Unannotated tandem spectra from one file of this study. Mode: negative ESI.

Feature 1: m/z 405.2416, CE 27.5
59.014 100
61.988 44
92.108 37
78.963 30
342.901 29
51.065 20

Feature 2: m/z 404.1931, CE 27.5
61.988 100

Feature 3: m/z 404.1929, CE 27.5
61.988 100

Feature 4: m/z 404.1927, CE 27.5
61.988 100

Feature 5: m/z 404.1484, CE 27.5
61.988 100

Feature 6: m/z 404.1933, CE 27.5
61.988 100

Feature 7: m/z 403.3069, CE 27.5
59.014 100

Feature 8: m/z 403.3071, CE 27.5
114.396 100
66.671 96
78.008 95
265.184 92
64.059 91
52.531 73

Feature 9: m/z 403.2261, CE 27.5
59.014 100
61.988 54
68.734 44
71.935 40

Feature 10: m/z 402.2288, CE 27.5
61.988 100
163.113 9
339.234 6

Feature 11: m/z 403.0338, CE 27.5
96.960 100
78.959 6
153.019 6
225.040 5
129.019 5
111.009 4

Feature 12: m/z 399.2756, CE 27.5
87.260 100
213.969 85
141.264 81
132.273 80
57.066 67
51.277 65

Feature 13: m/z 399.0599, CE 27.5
96.960 100
96.969 14
78.959 10
139.040 4

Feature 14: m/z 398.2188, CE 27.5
61.988 100

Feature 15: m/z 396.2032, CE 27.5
61.988 100

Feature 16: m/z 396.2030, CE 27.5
61.988 100

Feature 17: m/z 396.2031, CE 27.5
61.988 100

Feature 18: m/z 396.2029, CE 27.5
61.988 100

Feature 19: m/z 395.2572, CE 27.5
61.989 100
236.030 70
116.929 60
313.189 59
108.922 55
121.833 51

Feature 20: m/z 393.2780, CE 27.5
333.243 100
144.005 28
273.204 22
142.832 22
59.014 19

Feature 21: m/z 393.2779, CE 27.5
359.034 100
367.686 98
199.808 86
120.136 83
138.878 79
208.254 78
61.986 76
117.035 74
66.030 70

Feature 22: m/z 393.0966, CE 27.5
96.960 100
61.988 38
195.066 23
301.084 21
150.032 17
59.014 14
165.056 14
119.050 12
163.040 11
257.093 7
135.045 6
393.096 4
149.010 3
188.072 3

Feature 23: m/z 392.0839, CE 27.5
61.988 100

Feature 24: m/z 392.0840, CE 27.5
61.988 100
96.960 10
59.014 5

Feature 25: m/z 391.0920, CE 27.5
96.960 100
96.969 16
78.959 9
59.014 7
61.988 5

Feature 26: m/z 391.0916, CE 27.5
96.960 100
96.969 20
78.959 9
59.014 6

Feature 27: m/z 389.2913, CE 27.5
59.014 100

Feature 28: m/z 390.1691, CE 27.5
61.988 100

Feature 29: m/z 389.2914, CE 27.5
59.014 100

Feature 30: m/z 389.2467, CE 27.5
125.097 100
61.988 89
59.014 86
137.161 61
171.103 58
162.996 55
159.033 50
152.954 47
203.818 45
57.946 44

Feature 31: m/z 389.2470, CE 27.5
59.014 100
318.197 21
150.005 21
100.091 18
71.979 17

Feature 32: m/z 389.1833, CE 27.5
78.959 100
59.014 77
167.108 29

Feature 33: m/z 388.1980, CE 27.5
61.988 100

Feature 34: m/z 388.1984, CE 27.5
61.988 100

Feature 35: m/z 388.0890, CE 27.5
61.988 100
96.960 5

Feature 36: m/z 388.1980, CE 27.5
61.988 100

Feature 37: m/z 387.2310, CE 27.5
59.014 100
141.017 26
99.947 25
95.010 21

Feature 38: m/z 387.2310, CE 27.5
59.014 100
189.276 48
275.745 48
200.633 43
88.040 43
76.330 42
51.253 40
59.204 39

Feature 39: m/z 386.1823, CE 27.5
61.988 100

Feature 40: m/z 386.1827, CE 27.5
61.988 100

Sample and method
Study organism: Alsophila spinulosa
MS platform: Q Exactive
Study: Reference metabolome of Alsophila spinulosa, several tissues, redundant spectra removed
